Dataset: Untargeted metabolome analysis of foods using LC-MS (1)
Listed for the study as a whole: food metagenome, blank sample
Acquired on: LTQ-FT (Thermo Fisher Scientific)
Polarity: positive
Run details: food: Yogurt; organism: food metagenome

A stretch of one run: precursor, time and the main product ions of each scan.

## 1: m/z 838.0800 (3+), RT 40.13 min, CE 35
m/z 341.2879/7|742.6579/8|757.4301/2|1013.3115/10|1014.3345/3|1029.6185/3|1086.8724/100|1087.6990/28|1135.4563/8|1136.2683/5

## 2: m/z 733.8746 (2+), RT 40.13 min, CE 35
m/z 244.1664/17|603.6727/9|725.2966/10|963.5554/8|1059.6992/10|1060.7002/9|1205.6637/9|1223.6627/100|1224.6869/69|1225.7307/18

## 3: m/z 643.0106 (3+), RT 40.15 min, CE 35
m/z 292.1924/8|631.7408/39|635.5098/6|684.9814/5|790.2488/14|810.2170/8|818.5135/83|819.2049/100|820.3769/5|1915.5460/3

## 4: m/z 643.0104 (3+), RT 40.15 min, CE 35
m/z 292.0584/4|578.9366/3|631.6409/21|685.1330/3|790.0134/6|790.7061/3|810.0417/3|818.7634/100|819.7141/4|874.3367/3

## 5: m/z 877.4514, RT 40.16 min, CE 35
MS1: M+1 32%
m/z 498.3661/7|595.4014/13|613.2419/29|631.3168/19|677.3137/10|694.2858/28|711.7970/11|712.4254/98|730.3889/100|859.4850/14

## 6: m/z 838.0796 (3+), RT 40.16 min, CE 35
m/z 341.2285/9|742.6600/8|757.4816/4|1013.1028/5|1013.8428/11|1029.6216/3|1086.8485/100|1087.6687/37|1135.4414/11|1136.2952/6

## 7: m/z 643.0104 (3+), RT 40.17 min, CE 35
m/z 274.9662/2|292.0479/6|627.1366/2|631.8233/29|635.5848/4|685.2459/4|790.2891/13|810.3115/3|818.7994/100|819.7896/24

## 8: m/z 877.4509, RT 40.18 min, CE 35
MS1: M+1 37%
m/z 498.2035/5|516.2231/5|595.2067/11|613.2613/27|631.3047/18|677.2992/9|694.3263/29|712.3472/100|730.4414/89|859.3967/14

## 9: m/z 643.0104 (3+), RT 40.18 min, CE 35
m/z 292.1456/9|579.0215/5|631.7823/45|635.3669/5|685.0827/4|790.3140/17|810.1782/6|818.5727/93|819.2531/100|874.3477/4

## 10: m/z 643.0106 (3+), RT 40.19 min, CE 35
m/z 292.1702/5|521.7513/2|527.1907/3|625.8004/3|631.6441/22|635.5035/4|790.2514/12|810.1714/4|818.7728/100|1928.7957/4

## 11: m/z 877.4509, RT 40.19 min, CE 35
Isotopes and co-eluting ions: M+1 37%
m/z 613.3151/28|614.3249/12|631.2906/23|694.3594/33|695.3410/19|712.3730/100|713.3660/49|730.3805/99|731.4210/50|859.4332/13

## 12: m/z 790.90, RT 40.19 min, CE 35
m/z 431.7856/15|515.8008/60|625.3596/39|643.3939/35|687.0239/34|701.6110/20|710.7897/100|747.4005/48|757.4301/36|766.9427/25

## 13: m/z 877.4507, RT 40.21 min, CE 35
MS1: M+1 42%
m/z 498.2258/8|595.2799/17|613.2131/30|631.3925/20|677.3723/10|694.2597/37|702.3441/7|712.4453/100|730.4385/99|859.4230/17

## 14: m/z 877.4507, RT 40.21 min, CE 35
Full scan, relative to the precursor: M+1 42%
m/z 595.2416/12|613.2354/25|631.3246/21|677.4178/10|694.3355/28|712.3715/100|713.4794/21|730.3544/98|731.4255/20|859.4084/13

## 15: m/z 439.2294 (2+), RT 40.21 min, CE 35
m/z 147.9452/12|362.1642/19|397.2380/12|415.1925/24|430.2778/47|463.2613/32|516.2856/38|631.3696/22|712.3594/42|730.3486/100

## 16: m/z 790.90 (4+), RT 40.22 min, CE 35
m/z 515.9384/48|643.4360/19|687.1664/19|710.8190/54|747.5560/27|908.8257/24|1030.4338/79|1065.7463/100|1963.8669/26|1968.9491/49

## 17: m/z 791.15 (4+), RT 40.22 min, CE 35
m/z 516.0029/37|687.2759/16|710.9807/72|747.4529/26|767.0191/19|908.7801/16|1030.5178/62|1031.6245/15|1065.8160/100|1207.4766/13

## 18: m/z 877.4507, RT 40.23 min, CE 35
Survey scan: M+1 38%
m/z 595.2750/12|613.2669/24|631.2894/21|677.4004/9|694.3275/26|712.3453/99|713.4839/26|730.3618/100|731.4351/25|859.3791/13

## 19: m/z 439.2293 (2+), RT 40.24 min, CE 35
m/z 148.0339/14|362.2362/25|415.2589/25|430.2666/46|463.2894/36|516.2306/47|631.3306/24|677.4318/15|712.3622/48|730.3203/100

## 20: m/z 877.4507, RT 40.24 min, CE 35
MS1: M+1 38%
m/z 614.3151/22|632.3238/15|695.3463/28|712.4585/21|713.4045/100|714.3868/30|730.4864/21|731.3770/87|732.4388/35|860.4210/13

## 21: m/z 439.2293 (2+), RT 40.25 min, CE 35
m/z 148.0235/15|362.1716/27|415.2190/27|430.3850/59|463.2188/36|516.1860/51|631.3024/24|712.3591/39|730.3414/100|731.4736/20

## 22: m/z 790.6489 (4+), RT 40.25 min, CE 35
m/z 515.9590/40|625.3358/29|710.8731/67|747.4957/33|908.5962/41|1030.4497/71|1065.6975/100|1949.9796/71|1991.7792/42|1993.0250/63

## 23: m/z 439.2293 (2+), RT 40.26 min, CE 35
m/z 147.9505/14|362.2112/24|415.2675/20|430.2716/46|463.2746/33|498.3327/12|516.3212/45|631.3663/23|712.3536/47|730.3516/100

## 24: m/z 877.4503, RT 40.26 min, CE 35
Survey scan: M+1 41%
m/z 614.3166/22|632.3586/19|695.3711/22|712.5268/27|713.4108/100|714.3901/29|730.5431/28|731.3946/93|732.3532/28|860.4434/19

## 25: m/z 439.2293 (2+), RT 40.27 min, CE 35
m/z 147.9189/13|362.1964/27|415.1396/25|430.4096/69|463.2011/34|516.2415/47|631.3147/24|712.3370/37|730.3737/100|731.4124/18

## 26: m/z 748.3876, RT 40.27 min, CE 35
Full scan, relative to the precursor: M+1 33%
m/z 292.1777/11|328.2845/53|421.2391/65|439.1677/9|457.2475/46|599.3224/7|617.4109/100|713.4576/12|730.3934/35|731.4240/10

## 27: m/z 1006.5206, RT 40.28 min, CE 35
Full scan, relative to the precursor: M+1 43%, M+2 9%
m/z 624.3339/19|712.3514/22|736.3737/18|737.3889/41|754.3780/35|790.3425/19|807.5060/35|808.5070/80|825.4274/100|988.4861/20

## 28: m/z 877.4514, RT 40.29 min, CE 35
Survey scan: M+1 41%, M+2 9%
m/z 614.2724/23|632.3006/17|695.3483/27|712.4850/22|713.3790/96|714.4671/15|730.3423/17|731.3483/100|732.4191/15|860.4535/14

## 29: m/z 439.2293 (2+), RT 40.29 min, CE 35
m/z 148.0316/17|362.2563/25|415.1390/30|430.3847/66|463.1947/36|516.2826/49|631.2686/23|712.3538/37|730.3903/100|731.4771/25

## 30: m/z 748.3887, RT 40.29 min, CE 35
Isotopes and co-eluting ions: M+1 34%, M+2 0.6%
m/z 292.0538/18|328.3050/59|421.2717/74|439.2271/11|457.2591/44|599.3423/7|600.3942/7|617.2899/100|730.4091/50|731.5004/17

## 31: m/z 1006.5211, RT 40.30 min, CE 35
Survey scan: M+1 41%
m/z 709.3948/21|712.2668/24|736.5020/24|737.4552/44|754.4019/35|790.4816/22|807.4941/39|808.4821/90|825.4153/100|989.4915/27

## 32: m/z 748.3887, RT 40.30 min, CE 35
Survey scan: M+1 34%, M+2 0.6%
m/z 328.2229/63|329.2967/27|421.2190/72|422.3157/41|457.3140/49|458.3290/36|617.3157/85|618.4340/100|730.3969/24|731.4259/60

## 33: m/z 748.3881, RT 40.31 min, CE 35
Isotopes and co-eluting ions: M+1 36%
m/z 292.2404/14|328.2781/50|404.2548/6|421.1976/61|439.3271/13|457.3486/37|589.3413/5|617.3829/100|730.3918/41|731.4228/14

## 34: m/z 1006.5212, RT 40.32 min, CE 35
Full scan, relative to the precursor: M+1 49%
m/z 624.2867/20|712.3966/23|726.4315/22|736.4504/19|737.4541/40|754.4725/45|790.3738/24|807.5465/40|808.5499/88|825.4473/100

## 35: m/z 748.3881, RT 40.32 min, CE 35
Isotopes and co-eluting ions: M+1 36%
m/z 328.2083/71|329.2729/17|421.1784/84|422.3073/25|457.2612/52|458.3170/18|617.3224/100|618.3765/64|730.4037/41|731.3804/46

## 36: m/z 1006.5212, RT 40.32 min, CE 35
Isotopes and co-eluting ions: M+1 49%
m/z 624.3501/24|712.4781/23|737.3782/41|754.4186/33|807.5848/43|808.4631/99|809.3915/49|825.4474/100|826.5203/49|989.5283/30

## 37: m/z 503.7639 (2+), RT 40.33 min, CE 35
m/z 182.0766/12|253.1368/6|413.2241/4|495.1192/7|512.3891/4|641.3511/5|754.4714/22|807.6912/3|808.4374/8|825.4139/100

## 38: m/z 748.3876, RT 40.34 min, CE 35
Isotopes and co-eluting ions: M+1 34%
m/z 292.2217/15|328.2248/60|329.3549/10|421.2058/73|422.2192/14|457.2827/48|617.3649/100|618.3866/33|730.4262/37|731.4265/32

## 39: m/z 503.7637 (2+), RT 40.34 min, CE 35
m/z 182.0605/11|253.1398/6|413.2295/4|495.1938/8|512.3914/4|641.3723/4|737.2291/5|754.3775/22|808.5201/8|825.3228/100

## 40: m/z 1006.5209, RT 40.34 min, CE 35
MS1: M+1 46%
m/z 737.4573/51|738.3664/40|755.5024/35|791.4309/30|807.6017/42|808.4949/81|809.4167/92|825.4510/82|826.4213/100|989.5717/31

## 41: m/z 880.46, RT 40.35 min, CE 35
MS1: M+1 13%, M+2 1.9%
m/z 614.3408/19|615.3062/30|696.3713/25|697.3323/27|713.3926/36|714.4050/100|715.4805/66|731.6516/47|732.4152/92|733.3937/62

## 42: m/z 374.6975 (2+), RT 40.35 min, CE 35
m/z 131.9883/7|309.2003/2|357.2580/2|365.6187/9|617.2717/100

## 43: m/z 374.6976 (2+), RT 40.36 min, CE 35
m/z 132.0090/8|309.0892/5|365.6678/10|617.2914/100

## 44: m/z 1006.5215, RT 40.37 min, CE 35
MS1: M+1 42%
m/z 709.3233/19|737.4171/36|754.4193/38|790.4451/20|807.4912/32|808.4492/97|809.5100/31|825.4165/100|826.5267/35|989.5239/20

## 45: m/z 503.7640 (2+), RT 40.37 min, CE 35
m/z 182.1091/10|253.1363/7|413.2826/5|494.8789/6|512.3306/4|641.3983/7|737.3295/4|754.4542/25|808.5571/6|825.4138/100

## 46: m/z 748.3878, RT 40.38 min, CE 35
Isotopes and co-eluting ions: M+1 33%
m/z 328.1992/42|329.2453/49|421.2255/45|422.2925/64|458.2569/44|459.3467/32|618.4484/74|619.3587/100|731.4816/37|732.4142/68

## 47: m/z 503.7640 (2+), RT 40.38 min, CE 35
m/z 182.0771/12|253.0631/6|494.7594/5|495.3834/8|641.3626/6|754.3823/23|755.4775/6|808.4351/7|825.4119/100|826.4231/23

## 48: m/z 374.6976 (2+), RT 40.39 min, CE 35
m/z 132.0199/8|309.2002/2|365.6601/7|617.3658/100

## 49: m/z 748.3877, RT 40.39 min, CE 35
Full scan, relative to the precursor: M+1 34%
m/z 328.2367/51|329.2623/39|421.1983/43|422.2639/60|458.3325/40|617.5085/32|618.3886/100|619.4094/38|731.3632/55|732.4053/42

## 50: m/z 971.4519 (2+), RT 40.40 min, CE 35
m/z 708.4085/87|833.6879/100|891.4603/36|1033.5548/54|1216.5376/52|1217.6449/24|1234.6018/54|1235.6519/23|1421.6951/52|1422.8070/32

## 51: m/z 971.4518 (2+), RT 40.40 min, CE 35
m/z 708.3798/99|833.5115/100|837.4069/35|891.4476/43|898.4229/25|1033.5616/74|1196.6067/25|1216.6841/55|1234.6868/74|1421.6903/74

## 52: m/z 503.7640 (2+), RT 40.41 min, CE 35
m/z 182.1012/14|253.1960/7|413.3333/6|495.1493/15|512.3183/5|641.3774/5|754.4534/25|808.4554/10|825.4329/100|826.4547/30

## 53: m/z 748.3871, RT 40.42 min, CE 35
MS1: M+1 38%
m/z 328.2370/50|329.2910/59|421.2197/52|422.2338/69|423.2346/29|458.3026/38|618.3547/100|619.3969/91|731.4103/40|732.4000/68

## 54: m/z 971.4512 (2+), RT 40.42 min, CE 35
m/z 708.4457/85|833.6996/100|837.3369/26|891.4540/39|1033.4644/44|1216.5566/61|1217.6567/25|1234.5729/52|1421.7939/51|1422.7523/24

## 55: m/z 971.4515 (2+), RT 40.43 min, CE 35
m/z 708.3605/100|833.5110/94|837.4788/30|891.5388/50|909.5556/30|1033.4690/64|1105.6122/25|1216.5691/70|1234.5986/87|1421.7604/68

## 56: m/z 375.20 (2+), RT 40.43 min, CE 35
m/z 131.9998/9|309.0844/2|365.7194/9|421.2501/2|617.2981/100|618.3975/15

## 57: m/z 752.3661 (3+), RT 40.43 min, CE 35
m/z 341.3052/9|621.7720/3|671.5221/2|819.0973/2|884.7787/8|958.2521/100|959.1242/7|1006.7474/11

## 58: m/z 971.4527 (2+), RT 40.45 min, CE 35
m/z 708.4807/99|833.5004/100|837.3318/27|891.3801/43|898.5023/21|909.4766/24|1033.5869/54|1216.5427/52|1234.5624/64|1421.7052/63

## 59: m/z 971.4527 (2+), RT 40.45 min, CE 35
m/z 708.3944/91|833.6798/100|891.4146/41|1033.5094/62|1216.5691/48|1217.6023/23|1234.6007/50|1235.6218/24|1421.7177/53|1422.7201/26

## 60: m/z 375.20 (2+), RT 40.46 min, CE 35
m/z 132.0390/8|309.1041/4|365.6927/9|617.2482/100|618.2834/12

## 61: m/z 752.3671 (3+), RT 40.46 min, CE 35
m/z 341.2531/10|621.7368/4|884.7708/9|958.3435/100|1006.8491/9|1903.6692/2|1983.2587/2

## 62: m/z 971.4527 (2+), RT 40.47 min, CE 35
m/z 708.3748/93|709.3727/33|833.7521/100|1033.5101/54|1216.5691/46|1217.6047/34|1234.6118/37|1235.5833/33|1421.7435/43|1422.6901/33

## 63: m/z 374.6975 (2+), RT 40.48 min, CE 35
m/z 132.0598/10|309.0394/3|365.5962/10|366.3181/2|421.2479/2|617.2991/100|618.2944/16

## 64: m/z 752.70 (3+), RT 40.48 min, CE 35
m/z 341.3049/9|621.7270/4|671.5367/2|884.6684/8|958.2704/100|959.1088/8|1006.7354/12

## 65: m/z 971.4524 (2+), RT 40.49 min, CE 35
m/z 708.4301/100|833.5013/74|834.2192/61|891.4540/58|1033.5300/65|1216.5732/65|1234.5664/54|1235.6677/36|1421.7061/54|1422.8041/35

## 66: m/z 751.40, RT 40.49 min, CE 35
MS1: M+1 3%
m/z 328.3112/33|329.2394/41|330.2268/33|422.2684/34|423.2469/54|458.3881/24|459.3077/28|619.3185/74|620.3550/100|733.4118/62

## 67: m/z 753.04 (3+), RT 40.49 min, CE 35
m/z 341.2858/9|621.9354/5|819.8024/2|884.8445/9|958.3724/100|959.1250/19|1006.9217/8|1007.6326/4|1997.4906/2

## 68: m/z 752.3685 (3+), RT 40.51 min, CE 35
m/z 341.2363/9|620.3735/3|621.8008/6|819.1293/2|884.4415/7|958.2031/100|1006.6899/10

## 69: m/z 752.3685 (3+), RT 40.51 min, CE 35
m/z 341.2347/8|622.4866/2|884.8262/10|958.3713/100|959.1652/16|1006.8997/9|1007.7996/3|1959.0436/2|1980.0256/4|1998.2535/3

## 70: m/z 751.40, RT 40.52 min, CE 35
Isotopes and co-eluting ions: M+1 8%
m/z 329.2996/40|330.2657/33|422.2493/39|423.2477/42|458.2734/28|459.3494/35|618.3747/26|619.3496/65|620.4062/100|733.4028/74

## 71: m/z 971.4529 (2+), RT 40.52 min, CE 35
m/z 708.4070/100|833.4645/49|834.1547/49|891.4847/37|1033.5078/50|1216.5374/49|1234.6488/45|1235.6221/35|1421.7566/50|1422.6910/36

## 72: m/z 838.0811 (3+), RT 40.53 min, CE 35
m/z 341.2042/6|742.6387/7|1013.3162/12|1029.5627/2|1086.9265/100|1135.1128/5|1135.7579/4|1999.8698/3

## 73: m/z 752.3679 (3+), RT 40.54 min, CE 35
m/z 341.2532/8|423.2079/2|619.4659/3|620.3704/5|621.8566/2|733.3950/4|884.4637/7|885.1516/2|958.1760/100|1006.7493/11

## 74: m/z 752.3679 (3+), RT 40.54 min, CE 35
m/z 341.2783/14|621.8355/3|671.3246/3|884.4309/4|885.1665/8|958.0399/46|958.8677/100|1006.5280/6|1007.2915/10|1975.4773/2

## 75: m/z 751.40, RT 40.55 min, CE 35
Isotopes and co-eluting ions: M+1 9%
m/z 328.2227/31|329.2748/37|422.2099/42|423.2426/44|458.2871/35|459.3155/39|619.3470/100|620.3887/57|732.4930/51|733.4121/58

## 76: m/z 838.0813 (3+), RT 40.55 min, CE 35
m/z 341.2595/7|742.6962/8|757.3360/2|1013.2886/11|1029.5886/3|1086.8901/100|1135.4110/9|1136.3635/3

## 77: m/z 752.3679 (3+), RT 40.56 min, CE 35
m/z 341.2543/8|622.1520/4|819.3143/2|884.9362/5|885.7339/4|958.6736/100|959.6329/15|1006.9793/6|1007.8181/4|1996.7198/3

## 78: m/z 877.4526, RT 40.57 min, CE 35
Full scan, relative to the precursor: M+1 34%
m/z 595.2458/13|613.2974/22|631.3397/16|677.3318/13|684.2647/5|694.4184/29|702.4594/7|712.3415/100|730.4576/86|859.4078/12

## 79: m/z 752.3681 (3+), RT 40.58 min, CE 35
m/z 341.2534/8|621.7992/2|818.9728/3|884.7017/10|958.1655/100|1006.6770/11|1966.3512/3|1977.7911/5|1995.4784/4|1999.8566/4

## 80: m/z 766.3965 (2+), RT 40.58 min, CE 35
m/z 402.4843/20|644.0790/16|658.0776/23|667.0154/100|693.4575/13|701.0598/19|743.8007/21|748.7773/18|1130.6489/22|1332.7582/34

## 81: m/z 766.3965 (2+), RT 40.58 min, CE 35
m/z 402.4224/13|644.0480/12|658.2062/16|667.2210/100|701.1674/13|717.1146/11|743.8188/18|1130.4775/16|1332.7675/14|1333.8235/12

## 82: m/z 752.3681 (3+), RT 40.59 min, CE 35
m/z 341.2286/11|671.7338/3|819.2954/3|884.8010/10|885.6194/5|958.0305/40|958.8560/100|1006.7781/10|1007.5569/5|1959.8732/6

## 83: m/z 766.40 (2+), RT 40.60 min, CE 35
m/z 402.3975/14|644.0662/10|658.1973/15|666.9186/100|701.0255/17|743.7375/17|748.9787/14|1130.5609/20|1286.7002/8|1332.7430/25

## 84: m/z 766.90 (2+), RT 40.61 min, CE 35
m/z 402.3628/12|644.2055/9|658.1559/13|667.1343/100|701.8193/9|743.7631/18|748.9623/11|1130.5999/16|1332.7540/17|1333.8134/11

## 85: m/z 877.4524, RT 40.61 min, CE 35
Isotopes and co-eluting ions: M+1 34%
m/z 498.2469/6|595.3027/14|613.2599/21|631.4019/23|677.3766/12|694.2889/26|702.4625/6|712.3154/100|730.3828/90|859.5218/14

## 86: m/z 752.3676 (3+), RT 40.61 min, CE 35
m/z 341.2843/12|622.5493/2|884.8299/10|885.7466/4|958.0466/31|958.8867/100|1006.8443/9|1007.7870/5|1917.8639/4|1994.5902/3

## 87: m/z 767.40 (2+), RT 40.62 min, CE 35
m/z 402.4138/13|658.2128/14|667.2894/100|668.1044/18|701.1966/15|717.0319/13|743.7137/13|744.6256/12|1332.7382/15|1333.7557/16

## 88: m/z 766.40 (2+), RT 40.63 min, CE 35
m/z 402.3821/13|644.0745/12|658.2095/17|667.0262/100|701.0164/15|722.7914/12|743.7298/19|749.1300/15|1130.5814/23|1332.7089/32

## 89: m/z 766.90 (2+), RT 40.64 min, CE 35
m/z 402.3813/17|658.2596/14|667.1759/100|693.9731/12|701.6876/11|716.9219/11|743.8566/23|1130.5023/18|1332.7750/18|1333.7570/14

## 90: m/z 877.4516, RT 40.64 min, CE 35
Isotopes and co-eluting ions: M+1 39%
m/z 577.4128/6|595.2367/18|613.2614/25|631.3289/20|677.3452/9|694.3344/30|702.3814/7|712.3747/100|730.3817/97|859.4348/20

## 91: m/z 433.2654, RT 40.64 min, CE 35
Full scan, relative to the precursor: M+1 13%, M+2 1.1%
m/z 215.1953/2|233.0569/18|302.2247/17|397.2055/2|415.3277/100

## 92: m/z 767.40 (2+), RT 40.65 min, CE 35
m/z 402.3490/9|667.2013/100|668.0259/12|701.1722/12|717.0613/10|743.8763/16|749.1179/12|1130.5939/13|1332.7089/15|1333.7845/15

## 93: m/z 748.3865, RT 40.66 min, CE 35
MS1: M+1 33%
m/z 292.2008/13|328.2957/57|421.2921/64|439.3004/13|457.2715/50|600.3475/6|617.3918/100|713.5344/10|730.3968/40|731.3904/16

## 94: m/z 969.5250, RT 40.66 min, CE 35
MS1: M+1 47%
m/z 397.3749/5|496.2892/11|610.4656/7|643.4116/100|706.4080/14|723.4841/35|742.5056/13|805.5025/34|822.5308/39|951.5368/5

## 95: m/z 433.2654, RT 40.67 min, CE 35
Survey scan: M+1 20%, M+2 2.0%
m/z 233.1823/21|302.1878/17|397.2165/4|415.3058/100

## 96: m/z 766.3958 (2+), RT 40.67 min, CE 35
m/z 402.3978/14|667.2435/100|668.0685/14|701.1412/16|743.7950/16|749.2263/15|757.7017/16|1130.5693/15|1332.7792/17|1333.7419/16

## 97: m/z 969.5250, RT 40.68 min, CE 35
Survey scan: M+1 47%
m/z 643.4234/100|644.4120/24|706.3215/19|723.4398/38|724.4914/11|742.3528/13|805.3852/32|806.4741/11|822.4469/37|823.5597/13

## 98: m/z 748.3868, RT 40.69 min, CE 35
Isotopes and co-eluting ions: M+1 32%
m/z 292.0954/15|328.3224/48|404.2300/6|421.2008/66|439.2617/11|457.3235/44|617.3048/100|713.4849/9|730.4384/45|731.4890/17

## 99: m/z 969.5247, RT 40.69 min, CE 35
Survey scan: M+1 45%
m/z 397.3106/5|496.3898/11|610.4748/7|643.3906/100|706.3043/18|723.4733/44|742.4064/15|805.3416/36|822.4343/40|951.6747/6

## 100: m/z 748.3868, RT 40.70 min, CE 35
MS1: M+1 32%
m/z 328.1225/75|329.3089/36|421.1647/99|422.2985/40|457.2756/50|458.3569/28|617.3709/86|618.4156/100|730.3478/32|731.4331/73
